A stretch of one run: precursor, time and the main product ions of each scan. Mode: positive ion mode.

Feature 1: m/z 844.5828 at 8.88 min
87.0430	0.03
117.0901	0.06
175.1320	0.03
365.1371	0.04
531.3596	0.04
840.8972	0.03
841.5781	0.07
842.1061	0.23
842.6074	0.26
844.5836	1.00

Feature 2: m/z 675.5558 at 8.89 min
265.2511	0.04
283.2635	0.30
284.2655	0.05
339.2679	0.08
357.2787	1.00
358.2804	0.29
365.1353	0.05
375.2910	0.08

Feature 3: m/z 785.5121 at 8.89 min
87.0431	0.24
200.1207	0.04
233.1729	0.03
316.1992	0.03
365.1399	0.04
762.5092	0.05
763.0143	0.07
783.0414	0.24
783.5383	0.27
785.5163	1.00

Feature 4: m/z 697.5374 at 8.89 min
215.1584	0.01
291.2039	0.01
323.2534	0.03
357.2714	0.01
397.2658	0.01
414.3026	0.04
520.5121	0.01
695.5455	0.07
695.9809	0.02
697.5387	1.00

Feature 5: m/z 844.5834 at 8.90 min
117.0892	0.05
175.1318	0.02
233.1740	0.02
389.2559	0.03
447.2930	0.03
531.3698	0.02
841.5737	0.07
842.1093	0.12
842.6033	0.15
844.5823	1.00

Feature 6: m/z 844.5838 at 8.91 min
117.0883	0.04
175.1311	0.03
389.2479	0.03
447.2901	0.03
505.3312	0.03
621.4171	0.03
808.0004	0.03
842.1033	0.14
842.6099	0.17
844.5823	1.00

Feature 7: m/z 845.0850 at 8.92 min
117.0904	0.04
175.1330	0.03
563.3802	0.03
621.4284	0.04
737.5058	0.03
842.1050	0.14
842.6068	0.15
843.1071	0.09
843.5808	0.09
845.0836	1.00

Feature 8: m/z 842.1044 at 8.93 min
117.0886	0.26
175.1337	0.18
302.2032	0.14
389.2505	0.22
505.3356	0.15
563.3756	0.15
621.4122	0.24
839.6211	0.19
840.1312	0.17
842.1044	1.00

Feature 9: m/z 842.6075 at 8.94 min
117.0896	0.28
175.1327	0.32
447.2962	0.27
505.3340	0.23
563.3715	0.22
621.4145	0.33
679.4579	0.22
737.4932	0.21
841.0944	0.21
842.6103	1.00

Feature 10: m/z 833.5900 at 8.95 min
99.0792	0.30
117.0898	1.00
175.1322	0.55
186.1239	0.35
215.1445	0.52
233.1739	0.33
244.1651	0.52
273.1855	0.44
302.2104	0.36
331.2309	0.27

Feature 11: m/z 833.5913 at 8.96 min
99.0779	0.33
117.0900	1.00
175.1312	0.73
186.1237	0.57
215.1442	0.55
233.1736	0.36
244.1651	0.57
273.1867	0.75
302.2047	0.47
505.3342	0.31

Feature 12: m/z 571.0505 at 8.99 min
117.0904	0.09
248.1726	0.06
282.2775	0.08
306.2110	0.06
311.3121	0.09
317.1773	0.07
319.1853	0.07
447.2906	0.10
568.5562	0.06
571.0536	1.00

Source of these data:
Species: Homo sapiens
Acquired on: maXis
Material: feces
Title: Danone fermentation study
Tags: fecal, fermentation, fermented foods
